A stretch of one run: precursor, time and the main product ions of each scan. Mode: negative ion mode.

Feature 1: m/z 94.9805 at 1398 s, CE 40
m/z	height
77.9695	100
78.9590	19

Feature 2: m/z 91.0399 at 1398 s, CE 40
m/z	height
74.9907	100
59.9671	6

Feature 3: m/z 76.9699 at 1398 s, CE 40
m/z	height
76.9700	100
59.9851	6
59.9671	3
61.9639	1

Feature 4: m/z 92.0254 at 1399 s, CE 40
m/z	height
75.9902	100
74.9907	29
92.0217	16
75.9942	14
60.9667	8
65.0144	8
59.9669	5

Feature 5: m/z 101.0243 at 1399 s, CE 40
m/z	height
101.0243	100
56.9954	50

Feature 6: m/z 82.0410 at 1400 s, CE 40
m/z	height
82.0407	100
54.5617	32
51.2374	27
61.6876	25

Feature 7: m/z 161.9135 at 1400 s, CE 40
m/z	height
115.9206	100
161.9136	17

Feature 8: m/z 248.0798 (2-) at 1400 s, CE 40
m/z	height
184.0016	100
248.0801	96
184.5038	16
176.9936	11
191.0096	9
79.9573	6
174.4734	4
178.9811	4

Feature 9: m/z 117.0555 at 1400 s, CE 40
m/z	height
99.9257	100

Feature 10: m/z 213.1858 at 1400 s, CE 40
m/z	height
213.1858	100
139.8750	5
98.0784	5

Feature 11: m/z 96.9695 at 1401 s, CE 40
m/z	height
78.9590	100
96.9693	18

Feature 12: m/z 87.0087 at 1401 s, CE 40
m/z	height
87.0087	100
78.9590	88

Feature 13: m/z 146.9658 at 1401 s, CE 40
m/z	height
61.9882	100
136.8844	8
59.0139	7

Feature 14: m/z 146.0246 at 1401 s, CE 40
m/z	height
146.0247	100
61.9882	12
75.0081	3

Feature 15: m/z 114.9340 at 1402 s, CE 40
m/z	height
114.9340	100
97.9312	22
71.0502	9
71.0136	2
96.0332	1

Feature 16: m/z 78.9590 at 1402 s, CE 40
m/z	height
78.9590	100
78.9190	6

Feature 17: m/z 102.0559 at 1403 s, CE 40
m/z	height
102.0560	100
73.0295	37
61.9882	17
63.9648	7

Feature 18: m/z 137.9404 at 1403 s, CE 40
m/z	height
108.0215	100
111.9373	21
137.9404	9

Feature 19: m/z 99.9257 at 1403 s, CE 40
m/z	height
99.9257	100
58.0296	26

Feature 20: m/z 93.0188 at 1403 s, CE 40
m/z	height
74.9907	100
76.9875	55
73.0115	54
65.0395	33

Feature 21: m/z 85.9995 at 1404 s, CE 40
m/z	height
85.9995	100
86.0245	10
86.0613	4
86.0331	4

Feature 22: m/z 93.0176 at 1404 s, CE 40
m/z	height
74.9907	100
76.9876	61
73.0115	47
65.0395	35

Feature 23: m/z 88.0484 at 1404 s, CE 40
m/z	height
88.0403	100
88.0484	89

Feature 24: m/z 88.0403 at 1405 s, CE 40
m/z	height
88.0405	100
72.1291	14
56.0535	11
75.2591	10

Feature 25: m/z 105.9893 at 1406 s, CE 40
m/z	height
59.9963	100
78.9590	76
65.0144	59
64.0191	52
105.9894	15

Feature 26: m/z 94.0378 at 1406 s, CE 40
m/z	height
94.0377	100
76.9700	54
66.0348	9

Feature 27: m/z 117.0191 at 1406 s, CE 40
m/z	height
99.9257	100

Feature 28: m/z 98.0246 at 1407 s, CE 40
m/z	height
98.0246	100
53.9327	2
54.0052	2

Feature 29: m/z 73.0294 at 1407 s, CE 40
m/z	height
73.0294	100
71.0139	1

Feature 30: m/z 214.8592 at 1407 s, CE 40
m/z	height
197.8567	100
214.8594	62
116.9284	37
114.9340	35

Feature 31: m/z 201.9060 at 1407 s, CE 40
m/z	height
116.9284	100
99.9255	7

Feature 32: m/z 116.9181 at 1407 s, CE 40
m/z	height
99.9257	100

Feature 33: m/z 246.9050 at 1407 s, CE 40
m/z	height
246.9054	100
232.4709	5
64.6448	3

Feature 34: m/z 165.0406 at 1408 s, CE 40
m/z	height
149.0094	100
79.9572	35
121.0294	21
165.0411	20
74.9907	9
91.0220	4

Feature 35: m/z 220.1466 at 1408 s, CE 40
m/z	height
220.1468	100
205.1233	28
148.0530	5
202.8498	2
116.9282	2
137.0242	1

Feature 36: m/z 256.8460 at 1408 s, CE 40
m/z	height
116.9284	100
156.8945	6

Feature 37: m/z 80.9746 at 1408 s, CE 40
m/z	height
78.9590	100
80.9745	99
62.9641	5

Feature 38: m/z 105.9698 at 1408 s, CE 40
m/z	height
59.9963	100
78.9589	94
65.0142	17
64.0190	16
105.9700	6

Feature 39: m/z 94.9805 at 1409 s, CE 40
m/z	height
77.9695	100
78.9589	19

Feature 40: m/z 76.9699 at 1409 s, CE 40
m/z	height
76.9699	100
59.9850	8
59.9670	2
61.9641	1
61.0885	1
51.9003	1

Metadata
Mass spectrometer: Thermo Q Exactive HF-X Orbitrap
Study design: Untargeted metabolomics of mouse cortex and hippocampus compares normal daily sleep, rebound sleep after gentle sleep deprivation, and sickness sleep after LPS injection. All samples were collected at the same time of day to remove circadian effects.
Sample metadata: method: data-dependent MS/MS, negative mode; run type: pooled QC; chromatography: HILIC; SeQuant ZIC- pHILIC (150 x 2.1mm,5um); material: Brain
Data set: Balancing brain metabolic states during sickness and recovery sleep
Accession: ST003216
